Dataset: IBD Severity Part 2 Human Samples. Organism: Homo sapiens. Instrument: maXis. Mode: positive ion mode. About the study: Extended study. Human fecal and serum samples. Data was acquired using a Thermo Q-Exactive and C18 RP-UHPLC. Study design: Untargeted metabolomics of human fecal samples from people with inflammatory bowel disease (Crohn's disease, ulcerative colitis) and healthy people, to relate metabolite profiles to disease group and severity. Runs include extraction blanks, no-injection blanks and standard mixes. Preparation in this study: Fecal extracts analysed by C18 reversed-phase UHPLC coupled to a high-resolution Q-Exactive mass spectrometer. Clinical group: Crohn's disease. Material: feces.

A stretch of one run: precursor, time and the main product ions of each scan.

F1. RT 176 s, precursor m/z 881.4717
- 558.2435 <54>
- 655.2944 <1000>
- 656.2947 <354>
- 657.2893 <58>
- 881.4619 <159>

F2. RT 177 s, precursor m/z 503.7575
- 87.0547 <534>
- 117.0657 <425>
- 145.0606 <1000>
- 227.1056 <406>
- 259.1033 <516>
- 344.1797 <872>
- 360.1504 <301>
- 423.2149 <378>
- 451.7268 <272>
- 500.2841 <839>

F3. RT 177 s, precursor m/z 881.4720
- 655.2932 <1000>
- 656.2949 <340>
- 657.2953 <77>
- 881.4616 <229>

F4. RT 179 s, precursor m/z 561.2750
- 70.0650 <66>
- 120.0804 <175>
- 203.1030 <557>
- 217.0970 <91>
- 234.1249 <148>
- 245.1259 <74>
- 261.1592 <72>
- 262.1185 <140>
- 300.1555 <1000>
- 301.1614 <112>

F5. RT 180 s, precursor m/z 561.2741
- 70.0650 <206>
- 120.0824 <192>
- 157.1320 <188>
- 185.1258 <155>
- 203.1002 <569>
- 216.0990 <152>
- 234.1203 <278>
- 299.1723 <121>
- 300.1541 <1000>
- 301.1615 <180>

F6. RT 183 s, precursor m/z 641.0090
- 202.0922 <251>
- 213.1221 <1000>
- 214.1302 <395>
- 277.1352 <271>
- 314.1751 <363>
- 602.0223 <801>
- 638.3260 <375>
- 638.7673 <363>
- 639.1843 <227>
- 639.2734 <390>

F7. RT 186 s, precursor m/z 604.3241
- 70.0646 <76>
- 169.1331 <237>
- 197.1281 <710>
- 213.1233 <1000>
- 214.1269 <83>
- 296.1973 <855>
- 297.1997 <108>
- 312.1924 <61>
- 367.2696 <146>
- 395.2644 <337>

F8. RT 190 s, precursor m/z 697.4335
- 86.0960 <76>
- 199.1809 <117>
- 227.1764 <250>
- 244.1299 <1000>
- 245.1334 <132>
- 324.1187 <74>
- 358.1688 <173>
- 409.2784 <67>
- 454.3046 <106>
- 697.4298 <66>

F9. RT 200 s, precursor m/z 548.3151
- 70.0636 <60>
- 122.0704 <60>
- 123.0816 <57>
- 136.0751 <676>
- 143.1213 <84>
- 157.0617 <55>
- 215.1394 <1000>
- 216.1431 <178>
- 288.1678 <64>
- 378.2038 <84>

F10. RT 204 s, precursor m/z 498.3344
- 70.0657 <306>
- 72.0813 <219>
- 136.0763 <81>
- 143.1176 <477>
- 171.1124 <392>
- 172.1163 <85>
- 183.1512 <83>
- 203.0706 <107>
- 229.1547 <1000>
- 230.1579 <105>

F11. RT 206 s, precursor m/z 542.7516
- 86.0963 <51>
- 201.0858 <164>
- 229.1551 <1000>
- 230.1572 <156>
- 314.1695 <72>
- 342.2403 <45>

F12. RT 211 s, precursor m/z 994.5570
- 477.1723 <41>
- 671.3241 <85>
- 672.3361 <41>
- 768.3765 <1000>
- 769.3823 <304>
- 770.3789 <115>
- 994.5441 <430>

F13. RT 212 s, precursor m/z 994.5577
- 671.3250 <96>
- 768.3773 <1000>
- 769.3777 <366>
- 770.3876 <186>
- 994.5430 <398>

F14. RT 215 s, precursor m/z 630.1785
- 85.0272 <77>
- 303.0859 <717>
- 304.0903 <119>
- 325.0706 <75>
- 331.0985 <107>
- 449.1445 <69>
- 465.1367 <64>
- 476.1146 <1000>
- 477.1198 <149>
- 630.1754 <120>

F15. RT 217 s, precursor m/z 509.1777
- 201.1198 <61>
- 241.0966 <480>
- 255.1142 <663>
- 256.1197 <229>
- 257.1248 <68>
- 283.1081 <1000>
- 284.1099 <113>
- 301.1180 <312>
- 302.1218 <70>
- 333.1318 <334>

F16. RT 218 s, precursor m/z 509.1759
- 227.1178 <162>
- 241.0971 <438>
- 255.1135 <731>
- 256.1152 <121>
- 283.1068 <1000>
- 284.1115 <241>
- 301.1170 <473>
- 302.1187 <156>
- 333.1326 <221>
- 459.1436 <98>

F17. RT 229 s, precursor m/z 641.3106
- 70.0644 <112>
- 120.0830 <151>
- 159.1102 <150>
- 226.1209 <185>
- 229.1551 <1000>
- 230.1575 <320>
- 327.1679 <107>
- 355.1609 <419>
- 522.7339 <93>
- 602.0255 <177>

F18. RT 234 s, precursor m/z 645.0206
- 333.0655 <1000>
- 334.0556 <57>
- 335.0642 <124>
- 446.1985 <61>
- 490.0141 <46>
- 623.0381 <48>
- 642.1854 <42>

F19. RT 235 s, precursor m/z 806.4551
- 203.1021 <97>
- 247.1476 <102>
- 300.1551 <1000>
- 301.1602 <170>
- 360.2286 <148>
- 447.2262 <102>
- 604.3525 <42>
- 806.4491 <58>

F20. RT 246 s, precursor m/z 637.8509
- 70.0659 <100>
- 226.1145 <103>
- 229.1535 <1000>
- 230.1562 <136>
- 353.1730 <86>
- 355.1632 <90>
- 446.2344 <83>
- 545.3098 <158>
- 583.2982 <109>
- 602.0217 <114>

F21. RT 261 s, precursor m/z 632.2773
- 469.2091 <168>
- 471.1869 <530>
- 471.6899 <292>
- 513.2175 <209>
- 513.7216 <188>
- 542.2382 <1000>
- 542.7379 <517>
- 543.2372 <203>
- 551.2413 <199>
- 632.2697 <198>

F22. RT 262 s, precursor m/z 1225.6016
- 309.1191 <125>
- 325.1145 <73>
- 413.3057 <223>
- 414.3116 <62>
- 431.3165 <1000>
- 432.3192 <289>
- 471.1702 <70>
- 575.3589 <94>
- 593.3698 <367>
- 594.3743 <131>

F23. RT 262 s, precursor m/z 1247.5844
- 431.3142 <104>
- 432.3186 <75>
- 593.3689 <42>
- 594.3692 <31>
- 595.3687 <20>
- 1245.5868 <21>
- 1246.0691 <25>
- 1247.5696 <1000>

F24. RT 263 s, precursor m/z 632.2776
- 85.0293 <214>
- 471.1862 <513>
- 471.6880 <312>
- 513.2183 <412>
- 513.7213 <191>
- 542.2383 <1000>
- 542.7402 <612>
- 543.2394 <184>
- 551.2414 <186>
- 632.2712 <276>

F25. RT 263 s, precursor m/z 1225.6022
- 147.0641 <41>
- 309.1190 <183>
- 413.3057 <240>
- 414.3088 <67>
- 431.3161 <1000>
- 432.3206 <298>
- 471.1719 <79>
- 575.3570 <80>
- 593.3689 <326>
- 594.3730 <90>

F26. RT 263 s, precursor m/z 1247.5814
- 381.1739 <816>
- 431.3198 <1000>
- 594.3883 <526>
- 1096.6127 <509>

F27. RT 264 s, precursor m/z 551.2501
- 85.0273 <250>
- 253.1945 <245>
- 326.1371 <910>
- 360.1557 <242>
- 368.1664 <339>
- 368.6651 <274>
- 388.1798 <286>
- 397.1874 <1000>
- 397.6883 <383>
- 551.2441 <651>

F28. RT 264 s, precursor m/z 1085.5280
- 97.0279 <11>
- 129.0564 <14>
- 152.0702 <11>
- 155.0732 <12>
- 431.3115 <26>
- 432.3238 <15>
- 661.7090 <11>
- 1083.0089 <12>
- 1083.5095 <14>
- 1085.5159 <1000>

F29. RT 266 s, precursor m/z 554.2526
- 219.0175 <8>
- 253.1933 <8>
- 326.1351 <7>
- 500.2137 <11>
- 518.2277 <28>
- 519.2306 <9>
- 536.2361 <118>
- 537.2394 <47>
- 538.2391 <11>
- 554.2465 <1000>

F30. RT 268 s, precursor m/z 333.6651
- 98.9743 <619>
- 105.0705 <393>
- 107.0843 <682>
- 158.9955 <562>
- 231.1415 <630>
- 235.1247 <407>
- 244.1320 <722>
- 253.1368 <1000>
- 265.1394 <428>
- 324.6539 <478>
